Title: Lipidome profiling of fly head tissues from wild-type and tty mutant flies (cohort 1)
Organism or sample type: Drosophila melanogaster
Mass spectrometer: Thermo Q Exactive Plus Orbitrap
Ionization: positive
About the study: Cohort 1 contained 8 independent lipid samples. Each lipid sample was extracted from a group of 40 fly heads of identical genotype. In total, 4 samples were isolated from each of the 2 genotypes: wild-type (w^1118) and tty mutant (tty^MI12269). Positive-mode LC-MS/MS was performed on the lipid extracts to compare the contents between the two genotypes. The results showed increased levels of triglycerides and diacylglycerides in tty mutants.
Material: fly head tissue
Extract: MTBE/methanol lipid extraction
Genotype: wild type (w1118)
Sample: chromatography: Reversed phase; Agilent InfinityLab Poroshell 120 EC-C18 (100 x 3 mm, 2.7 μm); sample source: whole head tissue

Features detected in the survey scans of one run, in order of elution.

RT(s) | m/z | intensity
874 | 789.898 | 1.1e5
874 | 667.607 | 9.4e4
874 | 982.784 | 8.6e4
874 | 355.284 | 7.7e4
874 | 956.769 | 7.5e4
874 | 535.545 | 5.9e4
874 | 608.598 | 5.8e4
874 | 754.619 | 5.6e4
874 | 596.599 | 2.8e5
874 | 808.667 | 2.2e5
874 | 601.560 | 1.1e5
874 | 731.545 | 7.7e4
874 | 742.599 | 6.1e4
874 | 747.609 | 6.1e4
874 | 712.636 | 6.0e4
874 | 607.530 | 5.6e4
875 | 911.255 | 7.4e4
876 | 593.598 | 3.8e5
876 | 651.399 | 3.5e5
876 | 600.557 | 2.4e5
876 | 614.537 | 2.0e5
876 | 666.604 | 1.9e5
876 | 432.886 | 1.6e5
876 | 730.542 | 1.4e5
876 | 657.507 | 1.3e5
876 | 650.572 | 1.2e5
876 | 533.321 | 9.9e4
876 | 654.604 | 9.4e4
876 | 621.546 | 9.1e4
876 | 710.594 | 8.8e4
876 | 994.821 | 8.7e4
876 | 604.539 | 8.7e4
876 | 708.651 | 7.7e4
876 | 968.805 | 7.7e4
876 | 692.655 | 7.3e4
876 | 741.623 | 6.9e4
876 | 709.617 | 6.3e4
876 | 381.300 | 6.3e4
876 | 565.520 | 6.3e4
876 | 983.788 | 5.9e4
876 | 631.528 | 5.1e4
876 | 680.584 | 2.5e5
876 | 395.331 | 1.2e5
876 | 772.667 | 1.0e5
876 | 434.883 | 7.0e4
876 | 400.254 | 6.0e4
877 | 594.601 | 1.6e5
878 | 573.488 | 3.4e5
878 | 780.672 | 2.7e5
878 | 722.630 | 2.6e5
878 | 748.479 | 2.4e5
878 | 430.889 | 2.1e5
878 | 752.640 | 1.6e5
878 | 740.619 | 1.5e5
878 | 681.587 | 1.4e5
878 | 680.703 | 1.2e5
878 | 597.488 | 1.1e5
878 | 694.719 | 1.1e5
878 | 846.293 | 1.1e5
878 | 520.509 | 9.4e4
878 | 664.552 | 8.8e4
878 | 615.539 | 7.4e4
878 | 658.510 | 7.1e4
878 | 722.594 | 6.9e4
878 | 684.651 | 6.6e4
878 | 708.615 | 6.4e4
878 | 826.633 | 6.3e4
878 | 463.488 | 5.9e4
878 | 782.604 | 5.3e4
878 | 995.824 | 5.2e4
878 | 736.646 | 1.6e5
878 | 984.276 | 8.0e4
878 | 702.558 | 6.9e4
879 | 654.557 | 3.4e5
879 | 822.683 | 1.0e5
879 | 531.478 | 6.4e4
879 | 594.510 | 5.0e4
880 | 641.555 | 3.4e5
880 | 475.415 | 2.4e5
880 | 983.277 | 1.5e5
880 | 753.644 | 9.7e4
880 | 664.588 | 8.7e4
880 | 591.536 | 7.2e4
880 | 577.538 | 6.8e4
880 | 467.374 | 6.6e4
880 | 776.617 | 9.3e4
880 | 553.460 | 6.4e4
880 | 623.617 | 5.4e4
881 | 642.557 | 6.8e4
882 | 482.530 | 1.4e5
882 | 802.633 | 9.8e4
882 | 773.670 | 7.6e4
882 | 823.686 | 5.5e4
882 | 1060.641 | 5.4e4
882 | 798.682 | 3.0e5
882 | 980.279 | 2.9e5
882 | 786.638 | 2.4e5
882 | 740.640 | 2.4e5
882 | 576.536 | 1.6e5
882 | 652.588 | 1.4e5
